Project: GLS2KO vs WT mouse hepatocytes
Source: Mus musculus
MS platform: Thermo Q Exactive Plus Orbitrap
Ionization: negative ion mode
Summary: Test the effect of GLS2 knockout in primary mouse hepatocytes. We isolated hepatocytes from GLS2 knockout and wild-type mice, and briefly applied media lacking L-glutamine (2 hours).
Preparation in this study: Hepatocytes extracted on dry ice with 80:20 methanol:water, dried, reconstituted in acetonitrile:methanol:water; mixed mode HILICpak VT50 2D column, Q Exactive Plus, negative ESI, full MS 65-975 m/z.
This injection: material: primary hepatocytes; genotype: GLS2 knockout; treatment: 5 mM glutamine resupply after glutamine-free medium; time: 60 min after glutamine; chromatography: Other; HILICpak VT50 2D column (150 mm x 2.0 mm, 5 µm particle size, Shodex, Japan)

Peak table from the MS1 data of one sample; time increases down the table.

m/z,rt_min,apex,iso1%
126.9248,6.89,1.1e5,-
131.0349,6.89,9.4e4,-
126.9516,6.89,7.1e4,-
630.5777,6.89,5.5e4,-
142.9629,6.89,3.4e4,-
916.3349,6.89,3.3e4,-
66.0097,6.89,3.3e4,-
173.0091,6.89,3.1e4,-
222.8682,6.90,2.3e5,-
394.7474,6.90,2.2e5,-
452.7059,6.90,2.0e5,-
102.0197,6.90,1.8e5,-
396.7445,6.90,1.6e5,-
282.8238,6.90,1.3e5,-
127.6024,6.90,1.2e5,-
392.7503,6.90,1.1e5,-
146.0459,6.90,1.0e5,-
450.7089,6.90,1.0e5,-
456.6999,6.90,1.0e5,-
129.0193,6.90,9.0e4,-
460.7374,6.90,8.9e4,-
570.6209,6.90,8.9e4,-
510.6643,6.90,8.1e4,-
340.7827,6.90,8.0e4,-
218.1034,6.90,6.3e4,-
350.8115,6.90,5.8e4,-
164.9095,6.90,5.5e4,-
102.4514,6.90,3.4e4,-
103.4660,6.90,3.3e4,-
156.0303,6.90,3.3e4,-
99.0088,6.90,3.0e4,-
512.6611,6.92,1.0e5,-
568.6243,6.92,7.6e4,-
398.7417,6.92,7.3e4,-
126.8852,6.92,7.2e4,-
628.5807,6.92,7.0e4,-
113.0024,6.92,6.6e4,-
514.6582,6.92,6.2e4,-
466.7289,6.92,5.7e4,-
524.6869,6.92,5.3e4,-
688.5377,6.92,4.5e4,-
112.0405,6.92,3.9e4,-
153.8686,6.92,3.6e4,-
626.5842,6.92,3.4e4,-
632.5750,6.92,3.0e4,-
462.7347,6.93,1.6e5,-
406.7732,6.93,1.3e5,-
126.9255,6.93,1.2e5,-
646.6410,6.93,5.5e4,-
696.5697,6.93,4.1e4,-
508.6671,6.93,4.1e4,-
708.5949,6.93,3.5e4,-
110.9855,6.93,3.5e4,-
87.0088,6.95,1.1e5,-
112.9683,6.95,7.5e4,-
93.0205,6.95,6.2e4,-
92.9154,6.95,4.2e4,-
636.6130,6.95,3.7e4,-
418.7991,6.95,3.0e4,-
298.8073,6.96,1.6e5,-
126.8844,6.96,1.1e5,-
223.0856,6.96,1.0e5,-
126.9522,6.96,6.3e4,-
638.6097,6.96,5.9e4,-
150.0327,6.96,5.9e4,-
572.6179,6.96,5.3e4,-
518.6958,6.96,4.2e4,-
147.0300,6.96,3.3e4,-
127.8972,6.96,3.0e4,-
218.9653,6.97,2.4e5,-
103.9602,6.97,2.2e5,-
404.7762,6.97,2.2e5,-
355.9381,6.97,1.6e5,-
402.7793,6.97,1.5e5,-
464.7318,6.97,1.3e5,-
164.8787,6.97,1.3e5,-
520.6929,6.97,1.0e5,-
220.9623,6.97,7.0e4,-
648.6378,6.97,6.7e4,-
200.9548,6.97,6.2e4,-
408.7704,6.97,6.1e4,-
145.0506,6.97,5.8e4,-
143.0363,6.97,4.8e4,-
187.1088,6.97,4.7e4,-
650.6351,6.97,4.5e4,-
108.0454,6.97,3.9e4,-
112.6926,6.97,3.5e4,-
137.0356,6.97,3.3e4,-
698.5661,6.97,3.3e4,-
472.7634,6.99,2.3e5,-
412.8079,6.99,2.0e5,-
123.9021,6.99,1.7e5,-
530.7214,6.99,1.3e5,-
598.7099,6.99,1.3e5,-
538.7529,6.99,1.2e5,-
186.8607,6.99,1.1e5,-
522.6898,6.99,1.0e5,-
588.6811,6.99,8.8e4,-
113.0027,6.99,8.4e4,-
580.6492,6.99,8.4e4,-
